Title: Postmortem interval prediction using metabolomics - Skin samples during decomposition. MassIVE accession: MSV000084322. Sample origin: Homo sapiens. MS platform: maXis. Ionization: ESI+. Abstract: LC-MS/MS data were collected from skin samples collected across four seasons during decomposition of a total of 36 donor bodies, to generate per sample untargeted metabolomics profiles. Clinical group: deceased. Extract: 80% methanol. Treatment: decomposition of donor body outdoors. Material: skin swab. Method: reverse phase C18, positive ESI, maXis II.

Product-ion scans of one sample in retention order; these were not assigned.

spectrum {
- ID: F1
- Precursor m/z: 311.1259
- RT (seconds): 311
      m/z Rel. Int.
-------------------
 107.0895        28
 133.1070        24
 143.0135        20
 165.0950        25
 181.1255        18
 185.1290        16
 191.0530        17
 214.1136        17
 245.2220        21
 255.1100        17
 269.1968        18
 274.1755        19
 275.1978        21
 277.2207        30
 291.2011        40
 293.1456        17
 293.1806        28
 295.1869        33
 295.2293       100
 309.2107        23
 309.2359        25
 311.1245        83
}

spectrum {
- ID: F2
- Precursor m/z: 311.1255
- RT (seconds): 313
      m/z Rel. Int.
-------------------
  83.0510        11
 108.0895        10
 109.0923        11
 142.9376        10
 165.1242        10
 167.1064        10
 170.0986        10
 177.1283        10
 189.1200        11
 193.1201        11
 211.1421        12
 257.1783        16
 265.2360        12
 277.1969        14
 277.2267        20
 291.2083        22
 293.1871         9
 295.1562        11
 295.2297       100
 309.1389        11
 309.2510         9
 311.1261        89
}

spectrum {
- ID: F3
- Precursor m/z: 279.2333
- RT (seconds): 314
      m/z Rel. Int.
-------------------
  95.0895       100
 107.0876        50
 109.1040        65
 111.1180        40
 123.1299        47
 127.1127        91
 133.1025        45
 139.0616        81
 149.0263        50
 153.1182        51
 159.0960        48
 167.0853        51
 168.1069        66
 179.1281        61
 183.1083        48
 185.0916        63
 187.1450        54
 221.2288        72
 237.0715        37
 251.1292        65
 260.2130        43
 261.1801        51
}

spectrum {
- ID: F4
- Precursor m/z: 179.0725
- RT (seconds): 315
      m/z Rel. Int.
-------------------
 105.0192        13
 121.0123        14
 121.0286        45
 179.0719       100
}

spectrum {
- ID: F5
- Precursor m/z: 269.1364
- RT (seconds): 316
      m/z Rel. Int.
-------------------
 101.0183        12
 119.0907         9
 141.1192         6
 168.1079         8
 181.0085         9
 183.1315         8
 209.0852         7
 209.1245        11
 213.0704        12
 229.2087         3
 230.1615         7
 233.2234         5
 251.1977         6
 253.1971         6
 267.1513         5
 269.1397       100
}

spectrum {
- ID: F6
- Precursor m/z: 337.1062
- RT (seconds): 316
      m/z Rel. Int.
-------------------
 335.2186        16
 337.1050       100
}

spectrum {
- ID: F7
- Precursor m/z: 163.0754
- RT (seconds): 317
      m/z Rel. Int.
-------------------
 101.0840         7
 105.0317        48
 163.0734       100
}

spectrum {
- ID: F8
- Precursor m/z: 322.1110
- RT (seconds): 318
      m/z Rel. Int.
-------------------
 105.0350        25
 119.0894        18
 135.1186        27
 162.0994        23
 170.1354        27
 173.1068        24
 195.1595        20
 201.2318        10
 227.1535        23
 229.0739        19
 246.0799        32
 247.1618        16
 255.1236        17
 259.1739        37
 261.1234        18
 274.2664        22
 279.1456        34
 303.9910        12
 307.1970        27
 322.1149       100
}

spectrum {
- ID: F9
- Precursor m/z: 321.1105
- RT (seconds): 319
      m/z Rel. Int.
-------------------
 135.0411        12
 159.1047         8
 189.0131         6
 191.0640         6
 193.0017         6
 215.0315         5
 217.1257         5
 241.1441         8
 243.1760         8
 257.1489         8
 259.1643        10
 261.1147         5
 283.2604         7
 299.1519         6
 301.2786         9
 301.3076         6
 305.2055         6
 319.1639         9
 319.1946        12
 319.2291        10
 319.3067        15
 321.1111       100
}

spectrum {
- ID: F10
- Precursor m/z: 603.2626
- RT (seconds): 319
      m/z Rel. Int.
-------------------
 227.1313         5
 236.7428         5
 261.0993        15
 262.0934         8
 280.1611         7
 293.1614         4
 296.2144         5
 305.0658         4
 337.0574         5
 337.1085        14
 363.1259        16
 365.0481         5
 365.1332       100
 366.1348        39
 367.1367         6
 367.2057         9
 393.0658         4
 393.1985         6
 399.2561         4
 415.2281         6
 601.3433         5
}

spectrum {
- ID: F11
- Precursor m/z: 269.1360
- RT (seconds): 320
      m/z Rel. Int.
-------------------
  93.0593         8
  95.0725        11
 112.1038         3
 121.0928         9
 143.1082        10
 149.0715        12
 161.0554        11
 190.1180         9
 227.0716         8
 251.1699         9
 251.2369         8
 252.2023         8
 253.2056         7
 259.1106        16
 267.1567        23
 269.1379       100
}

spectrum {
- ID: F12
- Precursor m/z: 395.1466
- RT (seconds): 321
      m/z Rel. Int.
-------------------
  99.0404         8
 114.0636         6
 121.0633         8
 127.1095         8
 149.0634         7
 177.0857         7
 199.0968         7
 215.0954         8
 227.1194         7
 229.1380         9
 232.0776         6
 261.1121         7
 270.1466         7
 280.0684         7
 320.2570         7
 347.1638         8
 371.2191         7
 378.2982         8
 393.1315        13
 393.1717         9
 393.2915         6
 395.1505       100
}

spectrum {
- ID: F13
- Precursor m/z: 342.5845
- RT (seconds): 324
      m/z Rel. Int.
-------------------
 105.0333        92
 106.0391         6
 149.0575        69
 150.0676         6
 163.0773        48
 164.0799         6
 167.1121         6
 172.9610         6
 182.9809         8
 192.9683         6
 200.9810         6
 212.9803        10
 227.1350         7
 239.0015        11
 265.0120        12
 267.0205         6
 283.0281       100
 284.0333        14
 285.0243        10
 325.1941        10
 340.0382         6
 340.1212         8
}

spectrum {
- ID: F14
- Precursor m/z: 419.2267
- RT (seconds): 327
      m/z Rel. Int.
-------------------
 141.0165        14
 149.0602        81
 150.0636         9
 159.0075         8
 159.0343        12
 169.0135        40
 187.0212        77
 215.0174       100
 216.0144         8
 243.0836        11
 244.0859        11
 271.0260         8
 271.0822        89
 272.0793        17
 299.1001         8
 299.1396        23
 300.1604         7
 327.1430        19
 328.1454         9
 345.1220         8
 345.1479         8
 359.1470         7
}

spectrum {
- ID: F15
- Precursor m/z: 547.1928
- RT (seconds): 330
      m/z Rel. Int.
-------------------
 233.0775        18
 337.1033       100
 338.1094        18
 339.1206         4
}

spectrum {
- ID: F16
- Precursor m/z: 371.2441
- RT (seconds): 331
      m/z Rel. Int.
-------------------
  91.0571         3
  97.1002         5
 125.0931         4
 127.1169         4
 128.1133         3
 137.1419         3
 149.0534        11
 154.0557         5
 171.0907         4
 172.1020         3
 189.1134        13
 190.1045         3
 227.0579         5
 227.1230         3
 241.0780         3
 260.0668         3
 295.2277         4
 319.0983         3
 333.2472         4
 369.2240         3
 369.2741         3
 371.2419       100
}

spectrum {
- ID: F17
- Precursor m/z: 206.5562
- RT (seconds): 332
      m/z Rel. Int.
-------------------
 105.0312       100
 121.0550        15
 148.0867        14
 160.9722        15
 161.0011        40
 189.1273         9
}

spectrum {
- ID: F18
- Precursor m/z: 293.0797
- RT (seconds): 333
      m/z Rel. Int.
-------------------
  91.0593        10
  97.0564        11
 105.0312         8
 109.1049         8
 115.1117        12
 137.0959        10
 149.0598        28
 150.0646        10
 161.1299         7
 163.0455        12
 173.1352         7
 180.1093        10
 193.1264        12
 201.0914         8
 209.1202         8
 237.1228        12
 259.1937         7
 273.2221         9
 275.2021        15
 277.1418         7
 277.2155        24
 293.0771       100
}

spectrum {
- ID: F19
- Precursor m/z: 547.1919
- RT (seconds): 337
      m/z Rel. Int.
-------------------
 233.0782        17
 337.1043       100
 337.2199         4
 338.1107        18
 545.1819         6
}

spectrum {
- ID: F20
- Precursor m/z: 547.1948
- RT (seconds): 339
      m/z Rel. Int.
-------------------
 233.0831        15
 337.1043       100
 337.2238         5
 338.1077        27
 339.1098         4
 545.1803        14
 545.3564        15
 547.1936         4
}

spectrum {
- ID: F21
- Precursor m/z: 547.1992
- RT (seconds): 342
      m/z Rel. Int.
-------------------
 233.0805        14
 337.1048       100
 338.1086        14
 545.3635        11
}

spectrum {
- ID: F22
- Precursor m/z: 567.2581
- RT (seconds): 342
      m/z Rel. Int.
-------------------
  86.1071         6
  93.0739         5
 158.0700         5
 169.0940         5
 177.1206        12
 199.1198         4
 221.1478         5
 233.0784         5
 237.2223         5
 245.1402         4
 251.1160         8
 265.1601         5
 303.1071         4
 331.1201         5
 337.1026       100
 338.1129        19
 339.2181         5
 353.1948         5
 359.1502         5
 371.1217         5
 372.2095         5
 480.2054         4
}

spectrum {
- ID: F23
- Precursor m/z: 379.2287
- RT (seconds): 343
      m/z Rel. Int.
-------------------
 121.1085         7
 123.0414         5
 163.1169         6
 174.9740        11
 175.0150       100
 175.1039         6
 176.0109         5
 176.1083         6
 193.0260        32
 198.0789         5
 249.0518         6
 249.0878        42
 267.1386         5
 305.1295        19
 305.1591        16
 306.0591         6
 306.0884         7
 323.1588        19
 324.1537        10
 377.1819         5
 377.2332         8
 379.2268        60
}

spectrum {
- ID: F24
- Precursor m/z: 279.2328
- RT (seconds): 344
      m/z Rel. Int.
-------------------
  81.0691        75
  93.0709        63
 101.0385        61
 109.1007        61
 123.1051        59
 137.1231        60
 141.1363       100
 155.1168        53
 163.1131        67
 165.1658        65
 174.1380        60
 179.1501        29
 181.1260        71
 181.1630        67
 188.1370        27
 192.1439        40
 196.0035        55
 239.1736        65
 255.1331        81
 263.1821        83
 263.2419        56
}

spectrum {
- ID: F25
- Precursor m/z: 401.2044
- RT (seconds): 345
      m/z Rel. Int.
-------------------
 147.0480         9
 149.0700         7
 163.0689        13
 175.1183         8
 205.0937         7
 216.1323         8
 220.0491         7
 226.1678         7
 259.1523        12
 266.9992         6
 296.2908         8
 343.1862         6
 345.0923         9
 369.2606         7
 381.2847        11
 382.2696        10
 385.2440         7
 399.0761        15
 399.2474         7
 399.2779        10
 399.3086        18
 401.2057       100
}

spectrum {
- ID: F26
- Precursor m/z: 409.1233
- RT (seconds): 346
      m/z Rel. Int.
-------------------
 155.1032        11
 185.1258         6
 189.0946         6
 195.1324        10
 197.1337         7
 237.1497         7
 241.1966         6
 251.1767         7
 277.1756        11
 287.1098         6
 293.0610         8
 357.2433         8
 381.2411         9
 389.3614         8
 391.3365         6
 393.2618         8
 393.2904         7
 406.9972         8
 407.1268        16
 407.1602        22
 407.2439         6
 409.1190       100
}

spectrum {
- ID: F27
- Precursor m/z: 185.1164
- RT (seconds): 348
      m/z Rel. Int.
-------------------
 184.1178        15
 184.1815        15
 185.1065       100
 185.1613        23
}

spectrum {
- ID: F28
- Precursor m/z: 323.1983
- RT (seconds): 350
      m/z Rel. Int.
-------------------
  87.0576         7
 108.9967         6
 136.9797        10
 137.0008        61
 138.0051         5
 155.0106        15
 163.0763         6
 193.0646        17
 211.0744        40
 212.0780         7
 248.1578         4
 249.1195         7
 267.0512         5
 267.1306        65
 268.1349        10
 277.1614         6
 283.2655         4
 305.1761         5
 305.2141         4
 307.1943         4
 321.1933         4
 323.1941       100
}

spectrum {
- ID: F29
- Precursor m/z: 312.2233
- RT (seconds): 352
      m/z Rel. Int.
-------------------
 105.0329        12
 107.0908         9
 123.1109         8
 149.0588       100
 153.0579        16
 163.0781        12
 163.1472         8
 167.0737         7
 203.0276         8
 207.1933         7
 245.1901        10
 249.1651         8
 251.1975         9
 265.2099         9
 267.2205        12
 275.2053        17
 277.2121        12
 279.2361         7
 293.2103        68
 294.1732         9
 295.2274        13
 310.2045         8
}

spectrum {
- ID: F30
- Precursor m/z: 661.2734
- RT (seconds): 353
      m/z Rel. Int.
-------------------
 291.0962        12
 337.1049        70
 338.1120        10
 345.1788        15
 347.1592       100
 348.1651        17
 350.2012         5
 365.1174         5
}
